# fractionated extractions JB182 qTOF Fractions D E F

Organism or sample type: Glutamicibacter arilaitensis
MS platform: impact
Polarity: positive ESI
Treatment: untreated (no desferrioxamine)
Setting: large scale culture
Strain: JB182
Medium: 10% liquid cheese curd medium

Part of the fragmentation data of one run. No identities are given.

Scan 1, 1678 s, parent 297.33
(220.94, 67) (239.09, 354) (247.20, 635)
(248.20, 79) (250.22, 63) (257.20, 376)
(265.18, 999) (266.25, 53) (266.95, 59)
(274.90, 56) (277.14, 753) (278.19, 140)
(279.16, 327) (280.22, 110)

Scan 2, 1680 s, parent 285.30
(209.22, 36) (209.84, 55) (210.48, 32)
(211.12, 999) (212.13, 122) (216.98, 21)
(229.10, 510) (240.82, 29) (247.17, 38)
(264.42, 91) (265.29, 202) (268.36, 69)

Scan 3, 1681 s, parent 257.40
(200.99, 435) (201.38, 99) (209.06, 140)
(215.02, 98) (219.05, 436) (221.14, 294)
(229.23, 355) (230.14, 50) (237.14, 999)
(238.00, 131) (239.27, 179) (240.22, 278)
(257.17, 423) (257.43, 97)

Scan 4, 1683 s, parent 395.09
(249.12, 363) (266.03, 88) (284.95, 366)
(286.07, 147) (287.22, 190) (289.22, 119)
(307.22, 128) (326.12, 140) (335.41, 845)
(350.32, 119) (358.39, 189) (365.47, 64)
(377.38, 999) (377.63, 176)

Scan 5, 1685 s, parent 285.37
(210.23, 34) (211.20, 999) (212.13, 48)
(221.66, 232) (229.14, 537) (230.24, 37)
(240.34, 62) (242.92, 118) (248.16, 42)
(249.43, 280) (253.12, 48) (263.76, 149)
(264.37, 40) (266.04, 242)

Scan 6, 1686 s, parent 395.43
(201.14, 100) (203.02, 178) (204.22, 249)
(221.01, 284) (241.12, 193) (251.06, 219)
(252.02, 339) (264.96, 510) (285.11, 329)
(331.22, 784) (350.26, 226) (377.01, 377)
(377.37, 90) (378.27, 999)

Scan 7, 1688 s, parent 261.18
(200.16, 197) (200.83, 470) (202.98, 899)
(204.00, 76) (214.23, 533) (215.10, 58)
(216.90, 109) (220.06, 203) (230.52, 668)
(241.15, 996) (242.30, 185) (243.11, 999)
(245.15, 71) (246.94, 67)

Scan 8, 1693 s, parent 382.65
(201.06, 64) (209.12, 999) (209.77, 220)
(222.34, 121) (255.02, 228) (266.12, 263)
(267.94, 222) (307.15, 183) (346.45, 158)
(352.24, 210) (362.18, 667) (363.15, 528)
(363.50, 124) (365.32, 856)

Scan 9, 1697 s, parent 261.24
(201.24, 684) (201.97, 219) (202.99, 802)
(211.16, 310) (214.00, 54) (216.04, 147)
(225.02, 274) (230.03, 89) (230.73, 73)
(232.74, 113) (241.04, 962) (242.08, 999)
(243.08, 219) (243.94, 97)

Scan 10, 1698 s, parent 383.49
(201.02, 516) (208.94, 116) (218.96, 999)
(223.24, 305) (227.22, 200) (241.14, 90)
(245.08, 741) (278.95, 180) (332.04, 82)
(335.14, 138) (345.12, 498) (363.25, 232)
(365.32, 665) (366.45, 556)

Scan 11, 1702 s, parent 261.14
(202.19, 78) (203.12, 67) (203.84, 87)
(214.92, 449) (218.12, 102) (219.06, 203)
(223.12, 148) (230.97, 415) (232.13, 254)
(239.65, 262) (241.33, 359) (242.23, 325)
(243.13, 999) (244.11, 471)

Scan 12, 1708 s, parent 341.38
(212.00, 51) (218.98, 42) (240.27, 39)
(253.17, 38) (267.21, 326) (280.21, 72)
(282.24, 42) (285.30, 335) (303.25, 684)
(304.27, 69) (321.34, 999) (322.26, 161)
(323.21, 79) (329.66, 44)
